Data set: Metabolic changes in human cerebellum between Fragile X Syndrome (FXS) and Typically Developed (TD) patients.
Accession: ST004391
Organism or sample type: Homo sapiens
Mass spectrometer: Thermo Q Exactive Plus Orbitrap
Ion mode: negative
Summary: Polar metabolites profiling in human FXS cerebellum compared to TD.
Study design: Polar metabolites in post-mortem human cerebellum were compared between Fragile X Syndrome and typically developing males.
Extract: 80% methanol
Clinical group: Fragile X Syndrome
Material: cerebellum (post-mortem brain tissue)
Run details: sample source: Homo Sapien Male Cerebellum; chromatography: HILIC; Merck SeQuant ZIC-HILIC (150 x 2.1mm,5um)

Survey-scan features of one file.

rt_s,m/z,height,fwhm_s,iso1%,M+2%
756,220.178,2.1e4,9,-,-
756,214.071,2.1e4,7,-,-
756,213.143,2.0e4,13,-,-
756,196.894,2.0e4,13,-,-
758,168.102,3.3e4,58,-,-
759,182.931,2.3e4,17,-,-
759,90.026,2.1e4,6,-,-
760,134.894,1.8e5,64,-,-
760,83.024,8.5e4,7,-,-
762,84.008,1.6e5,10,-,-
762,131.035,9.3e4,6,-,-
762,183.138,2.5e4,12,-,-
763,201.906,3.7e4,61,-,-
763,116.932,2.6e4,10,-,-
763,220.101,2.0e4,9,-,-
763,127.039,2.0e4,19,-,-
763,110.999,1.9e4,12,-,-
765,116.923,2.7e4,9,-,-
765,218.864,2.0e4,10,-,-
766,96.968,1.9e5,6,-,-
766,74.992,4.4e4,96,-,-
766,183.102,2.2e4,23,-,-
768,202.942,2.7e4,32,-,-
769,302.052,6.9e4,12,17,-
769,156.894,6.8e4,13,-,-
769,147.067,3.9e4,15,-,-
769,97.028,3.7e4,15,-,-
769,342.044,3.7e4,12,14,-
771,115.039,1.6e5,70,-,-
771,120.065,9.1e4,121,-,-
771,116.930,7.0e4,4,-,-
771,131.035,5.9e4,6,-,-
771,107.024,4.5e4,9,-,-
771,189.077,4.3e4,13,-,-
771,114.018,3.6e4,55,-,-
771,149.046,2.8e4,9,-,-
771,172.062,2.5e4,9,-,-
771,99.044,2.1e4,9,-,-
771,142.050,2.0e4,13,-,-
771,124.039,1.9e4,13,-,-
774,118.926,1.2e5,15,-,-
774,207.139,2.3e4,10,-,-
775,140.071,2.9e4,126,-,-
776,235.079,5.8e4,17,-,-
776,116.034,2.3e4,13,-,-
778,98.023,1.5e5,81,-,-
778,147.067,8.4e4,6,-,-
778,172.062,6.5e4,7,-,-
778,111.055,5.3e4,7,-,-
778,160.051,5.3e4,6,-,-
778,190.073,4.6e4,9,-,-
778,119.024,4.3e4,6,-,-
778,134.071,3.7e4,9,-,-
778,211.060,3.1e4,16,-,-
778,228.089,3.0e4,4,-,-
778,196.903,2.9e4,39,-,-
778,127.050,2.4e4,28,-,-
778,126.030,2.3e4,10,-,-
778,144.066,2.1e4,16,-,-
778,229.024,2.0e4,13,-,-
778,138.019,2.0e4,23,-,-
779,195.086,1.5e5,17,-,-
779,131.081,1.3e5,16,-,-
779,168.910,2.2e4,29,-,-
779,317.025,2.0e4,12,-,-
780,313.007,3.1e4,15,-,-
781,84.008,1.8e5,6,-,-
781,131.035,7.1e4,7,-,-
781,213.149,3.1e4,189,-,-
781,178.059,3.1e4,16,-,-
781,170.996,3.1e4,55,-,-
781,313.022,2.6e4,13,-,-
781,90.026,2.3e4,22,-,-
781,174.101,2.3e4,15,-,-
781,112.050,2.0e4,19,-,-
782,129.055,1.5e5,89,-,-
782,115.050,3.1e4,80,-,-
782,174.915,2.4e4,39,-,-
784,182.988,3.0e4,145,-,-
784,172.142,2.5e4,54,-,-
784,164.954,2.3e4,10,-,-
785,182.931,2.5e4,15,-,-
785,183.138,2.0e4,12,-,-
787,200.173,2.0e4,19,-,-
788,174.915,3.2e4,4,-,-
789,131.035,1.7e5,6,-,-
789,160.051,7.4e4,6,-,-
789,173.046,6.6e4,4,-,-
789,144.056,5.1e4,9,-,-
789,228.089,4.5e4,4,-,-
789,133.040,4.1e4,17,-,-
789,225.089,3.1e4,3,-,-
789,243.100,2.7e4,4,-,-
789,241.084,2.5e4,4,-,-
789,226.073,2.5e4,4,-,-
789,237.090,2.4e4,4,-,-
789,242.104,2.4e4,4,-,-
789,255.100,2.2e4,4,-,-
789,230.104,2.1e4,4,-,-
789,229.084,2.0e4,4,-,-
791,118.926,1.4e5,41,-,-
791,116.923,3.0e4,15,-,-
791,220.101,2.1e4,6,-,-
792,224.915,2.2e4,9,-,-
794,116.070,2.3e4,65,-,-
794,99.007,2.2e4,58,-,-
795,129.055,1.4e5,6,-,-
795,115.039,1.4e5,15,-,-
795,101.059,1.4e5,41,-,-
795,172.105,2.8e4,125,-,-
795,150.001,2.1e4,12,-,-
798,92.928,1.9e5,33,-,-
798,91.029,1.3e5,9,-,-
798,114.950,2.8e4,78,-,-
798,116.923,2.7e4,9,-,-
798,100.003,2.7e4,29,-,-
798,72.008,2.6e4,32,-,-
798,191.093,2.2e4,7,-,-
798,137.939,2.2e4,19,-,-
798,151.050,2.1e4,9,-,-
798,152.071,2.1e4,42,-,-
800,136.050,1.5e5,10,-,-
800,101.059,1.1e5,6,-,-
800,87.044,1.1e5,28,-,-
800,107.024,1.0e5,6,-,-
800,173.046,6.0e4,4,-,-
800,164.046,4.5e4,6,-,-
800,93.008,4.4e4,7,-,-
800,190.073,4.2e4,7,-,-
800,152.045,4.1e4,17,-,-
800,228.089,3.5e4,4,-,-
800,134.071,3.3e4,9,-,-
800,123.019,3.3e4,7,-,-
800,199.097,2.8e4,76,-,-
800,183.066,2.8e4,9,-,-
800,241.084,2.8e4,4,-,-
800,150.030,2.8e4,7,-,-
800,162.077,2.6e4,7,-,-
800,232.084,2.6e4,4,-,-
800,230.105,2.4e4,3,-,-
800,226.073,2.4e4,4,-,-
801,133.059,2.6e4,7,-,-
801,127.050,2.4e4,12,-,-
801,126.030,2.2e4,6,-,-
801,122.032,2.1e4,60,-,-
803,94.992,1.3e5,105,-,-
805,134.894,1.4e5,6,-,-
805,302.022,2.5e4,30,-,-
805,107.049,2.5e4,45,-,-
807,122.035,1.9e5,7,-,-
807,91.029,1.8e5,10,-,-
807,134.035,1.8e5,7,-,-
807,92.024,1.5e5,9,-,-
807,120.056,1.4e5,20,-,-
807,130.040,1.3e5,7,-,-
807,121.040,1.2e5,71,-,-
807,175.062,1.2e5,7,-,-
807,150.066,1.2e5,9,-,-
807,107.024,1.0e5,6,-,-
807,189.077,1.0e5,7,-,-
807,162.066,9.8e4,7,-,-
807,124.050,9.7e4,7,-,-
807,105.045,9.5e4,7,-,-
807,149.046,9.0e4,7,-,-
807,110.035,8.4e4,6,-,-
807,177.077,8.3e4,7,-,-
807,187.062,7.9e4,7,-,-
807,160.051,7.6e4,7,-,-
807,146.035,6.7e4,7,-,-
807,198.078,5.9e4,6,-,-
807,125.034,5.9e4,10,-,-
807,150.030,5.1e4,9,-,-
807,216.089,4.9e4,7,-,-
807,228.089,4.5e4,5,-,-
807,123.019,4.4e4,6,-,-
807,138.030,4.2e4,7,-,-
807,140.045,4.1e4,6,-,-
807,139.050,3.9e4,9,-,-
807,214.073,3.7e4,7,-,-
807,134.071,3.4e4,7,-,-
807,225.089,3.1e4,7,-,-
807,255.100,2.5e4,7,-,-
807,116.923,2.4e4,6,-,-
807,229.084,2.2e4,7,-,-
807,126.055,2.2e4,65,-,-
807,230.068,2.0e4,4,-,-
808,123.044,1.3e5,331,-,-
808,133.051,1.0e5,9,-,-
808,118.040,1.0e5,7,-,-
808,186.078,9.1e4,7,-,-
808,202.073,7.1e4,6,-,-
808,119.024,6.0e4,7,-,-
808,210.078,3.9e4,7,-,-
808,174.066,3.0e4,6,-,-
808,151.050,2.9e4,9,-,-
808,182.931,2.7e4,20,-,-
810,182.864,3.1e4,67,-,-
810,240.089,2.2e4,6,-,-
811,136.918,5.2e4,70,-,-
811,183.967,2.7e4,65,-,-
811,127.039,2.3e4,9,-,-
813,134.894,1.6e5,15,-,-
813,133.065,2.1e4,4,-,-
814,118.950,2.3e4,32,-,-
816,172.141,2.5e4,12,-,-
816,150.001,2.1e4,9,-,-
817,91.930,1.0e5,212,-,-
819,92.928,1.9e5,17,-,-
819,190.858,5.9e4,301,-,-
819,200.093,3.0e4,6,-,-
819,116.923,2.8e4,12,-,-
819,183.066,2.2e4,6,-,-
819,242.104,2.0e4,4,-,-
820,192.854,2.1e4,58,-,-
821,95.979,2.4e4,32,-,-
821,96.055,2.1e4,7,-,-
823,155.070,2.3e4,41,-,-
823,191.019,2.2e4,42,-,-
824,131.035,1.9e5,9,-,-
824,157.051,1.5e5,10,-,-
824,91.029,1.4e5,16,-,-
824,147.067,9.8e4,10,-,-
824,107.024,9.1e4,10,-,-
824,198.078,7.2e4,12,-,-
824,187.062,6.5e4,10,-,-
824,144.056,5.0e4,12,-,-
824,93.008,4.9e4,7,-,-
824,213.089,4.7e4,6,-,-
824,146.071,4.5e4,12,-,-
824,138.066,4.4e4,20,-,-
824,228.089,4.1e4,3,-,-
824,140.045,3.5e4,12,-,-
824,123.019,3.4e4,19,-,-
824,225.089,3.3e4,3,-,-
824,203.093,3.2e4,9,-,-
824,255.100,3.0e4,4,-,-
824,237.089,2.9e4,3,-,-
824,241.084,2.9e4,4,-,-
824,161.082,2.9e4,29,-,-
824,212.094,2.6e4,12,-,-
824,229.084,2.3e4,10,-,-
824,239.105,2.2e4,4,-,-
824,253.084,2.1e4,4,-,-
826,115.039,1.7e5,61,-,-
826,116.931,2.4e4,15,-,-
826,137.939,2.1e4,20,-,-
827,134.894,1.6e5,36,-,-
827,135.894,2.7e4,20,-,-
827,199.097,2.5e4,29,-,-
827,184.967,2.1e4,35,-,-
829,99.044,2.2e4,30,-,-
830,220.887,2.5e4,22,-,-
830,72.008,2.2e4,19,-,-
830,116.923,2.2e4,7,-,-
832,94.925,3.8e4,90,-,-
832,135.055,3.6e4,13,-,-
832,152.071,1.9e4,20,-,-
833,110.999,2.2e4,10,-,-
836,140.964,3.1e4,135,-,-
836,138.030,2.8e4,6,-,-
836,150.030,2.3e4,6,-,-
836,164.082,2.0e4,6,-,-
837,118.008,2.0e4,45,-,-
839,76.003,2.8e4,6,-,-
840,183.102,2.8e4,32,-,-
842,182.988,2.6e4,62,-,-
842,122.032,2.0e4,30,-,-
843,210.078,3.5e4,10,-,-
843,172.142,2.9e4,67,-,-
843,242.105,2.1e4,6,-,-
845,101.059,1.5e5,57,-,-
845,95.024,8.2e4,25,-,-
845,138.066,4.6e4,15,-,-
845,146.071,4.3e4,13,-,-
845,166.061,4.0e4,22,-,-
845,193.072,3.4e4,10,-,-
845,213.089,3.3e4,10,-,-
845,127.014,2.4e4,17,-,-
845,184.967,2.3e4,83,-,-
845,126.030,2.3e4,9,-,-
845,200.057,2.3e4,10,-,-
845,153.030,1.9e4,6,-,-
846,136.051,1.7e5,16,-,-
846,122.035,1.7e5,17,-,-
846,91.029,1.7e5,12,-,-
846,163.062,1.7e5,25,-,-
846,131.035,1.4e5,7,-,-
846,159.067,1.3e5,12,-,-
846,134.035,1.2e5,20,-,-
846,92.024,1.1e5,25,-,-
846,150.066,1.1e5,25,-,-
846,162.066,1.1e5,12,-,-
846,186.078,1.0e5,12,-,-
846,157.051,9.9e4,25,-,-
846,123.055,8.5e4,26,-,-
846,189.077,8.4e4,13,-,-
846,107.024,8.4e4,16,-,-
846,90.922,8.1e4,42,-,-
846,124.050,8.0e4,20,-,-
846,108.019,7.4e4,16,-,-
846,177.077,7.3e4,9,-,-
846,187.062,6.7e4,16,-,-
846,116.930,6.7e4,6,-,-
846,160.051,6.6e4,12,-,-
846,110.035,6.4e4,16,-,-
846,173.046,6.3e4,12,-,-
846,198.078,6.3e4,13,-,-
846,202.073,6.2e4,17,-,-
846,172.062,6.2e4,15,-,-
846,144.056,5.1e4,10,-,-
846,152.046,5.0e4,12,-,-
846,146.035,5.0e4,12,-,-
846,133.040,4.6e4,12,-,-
846,190.073,4.5e4,12,-,-
846,140.045,4.5e4,7,-,-
846,184.062,4.5e4,12,-,-
846,93.008,4.4e4,29,-,-
846,111.055,4.2e4,26,-,-
846,188.057,4.0e4,12,-,-
846,150.030,3.8e4,9,-,-
846,139.050,3.7e4,25,-,-
846,191.057,3.6e4,15,-,-
846,116.024,3.4e4,26,-,-
846,134.071,3.3e4,17,-,-
846,203.093,3.3e4,10,-,-
846,158.046,3.2e4,4,-,-
846,120.019,3.2e4,15,-,-
846,95.984,3.1e4,129,-,-
846,165.077,2.9e4,9,-,-
846,135.030,2.8e4,9,-,-
846,196.062,2.7e4,10,-,-
846,127.050,2.7e4,25,-,-
846,200.093,2.7e4,17,-,-
846,108.055,2.6e4,10,-,-
846,199.073,2.5e4,7,-,-
846,191.093,2.4e4,9,-,-
846,174.078,2.4e4,13,-,-
846,110.043,2.4e4,16,-,-
846,164.082,2.3e4,15,-,-
846,243.100,2.3e4,5,-,-
846,135.067,2.2e4,7,-,-
846,229.084,2.2e4,3,-,-
846,183.067,2.2e4,13,-,-
846,226.073,2.0e4,4,-,-
848,129.055,1.6e5,33,-,-
848,220.146,2.6e4,33,-,-
848,200.173,2.1e4,16,-,-
848,138.019,2.1e4,30,-,-
850,94.992,1.6e5,45,-,-
850,74.992,4.6e4,87,-,-
850,97.028,2.3e4,6,-,-
852,164.863,4.9e4,183,-,-
855,136.050,1.2e5,7,-,-
855,115.919,2.5e4,7,-,-
856,131.035,1.1e5,12,-,-
856,135.055,3.3e4,13,-,-
856,96.959,2.3e4,17,-,-
856,99.007,2.2e4,6,-,-
856,192.853,2.0e4,32,-,-
858,174.915,2.8e4,55,-,-
858,141.055,2.3e4,26,-,-
859,140.071,2.6e4,65,-,-
861,151.039,2.0e4,16,-,-
862,175.062,1.2e5,7,-,-
862,147.067,8.2e4,36,-,-
862,190.073,5.5e4,6,-,-
862,116.931,4.9e4,10,-,-
862,164.046,4.9e4,6,-,-
862,110.023,3.7e4,41,-,-
862,150.030,3.7e4,6,-,-
862,178.061,3.6e4,6,-,-
862,232.084,2.6e4,6,-,-
862,241.084,2.3e4,7,-,-
862,110.043,2.2e4,13,-,-
862,108.055,2.1e4,6,-,-
862,176.046,2.0e4,6,-,-
862,177.041,1.9e4,6,-,-
864,136.050,1.7e5,7,-,-
864,131.035,1.6e5,6,-,-
864,91.029,1.5e5,7,-,-
864,121.051,1.3e5,7,-,-
864,133.051,1.1e5,7,-,-
864,150.066,8.8e4,7,-,-
864,118.040,8.1e4,13,-,-
864,149.046,7.5e4,6,-,-
864,172.062,6.4e4,6,-,-
864,125.034,5.3e4,6,-,-
864,166.061,5.2e4,6,-,-
864,146.035,4.6e4,7,-,-
864,144.056,4.3e4,7,-,-
864,119.024,4.1e4,6,-,-
864,146.071,3.9e4,6,-,-
864,201.077,3.6e4,6,-,-
864,134.071,3.6e4,6,-,-
864,193.072,3.4e4,4,-,-
864,214.073,3.2e4,4,-,-
864,123.019,3.2e4,23,-,-
864,200.093,3.2e4,4,-,-
864,191.093,2.4e4,7,-,-
864,220.178,2.4e4,16,-,-
